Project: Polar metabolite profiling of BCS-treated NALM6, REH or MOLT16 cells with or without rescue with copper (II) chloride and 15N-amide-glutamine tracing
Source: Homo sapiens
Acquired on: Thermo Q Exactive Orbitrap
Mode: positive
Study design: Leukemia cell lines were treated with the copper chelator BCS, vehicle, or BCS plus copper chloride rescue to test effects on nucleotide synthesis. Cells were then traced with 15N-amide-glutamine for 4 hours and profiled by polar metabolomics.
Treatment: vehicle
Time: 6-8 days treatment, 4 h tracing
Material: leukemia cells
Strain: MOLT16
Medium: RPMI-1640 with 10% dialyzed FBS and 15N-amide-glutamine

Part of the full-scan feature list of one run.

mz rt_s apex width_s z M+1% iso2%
433.107 568 7.6e5 12 1 29 -
264.071 568 7.2e5 15 - - -
190.071 568 6.2e5 13 - - -
303.081 568 6.0e5 13 - - -
214.032 568 5.7e5 13 - - -
248.076 568 5.2e5 12 - - -
537.042 568 5.1e5 12 - - -
324.091 568 5.0e5 22 - - -
176.056 568 4.6e5 23 - - -
742.090 568 4.5e5 15 - - -
213.087 568 4.4e5 7 - - -
398.015 568 4.0e5 12 - - -
164.056 568 3.8e5 10 - - -
352.086 568 3.6e5 17 - - -
258.060 568 3.5e5 17 - - -
218.066 568 3.4e5 19 - - -
342.101 568 3.4e5 15 - - -
86.060 568 3.4e5 15 - - -
111.008 568 2.9e5 20 - - -
249.071 568 2.9e5 10 - - -
375.051 568 2.8e5 15 - - -
200.056 568 2.6e5 19 - - -
233.026 568 2.5e5 6 - - -
290.086 568 2.5e5 16 - - -
261.059 568 2.4e5 10 - - -
412.087 568 2.3e5 10 - - -
190.082 568 2.3e5 19 - - -
238.092 568 2.2e5 63 - - -
323.059 568 2.2e5 16 - - -
433.094 568 2.1e5 13 - - -
180.113 568 2.1e5 31 - - -
216.050 568 1.9e5 12 - - -
353.117 568 1.8e5 10 - - -
377.037 568 1.7e5 16 - - -
251.088 568 1.7e5 9 - - -
205.034 568 1.7e5 10 - - -
137.071 568 1.7e5 73 - - -
286.054 568 1.6e5 13 - - -
100.039 568 1.5e5 19 - - -
72.044 568 1.2e5 10 - - -
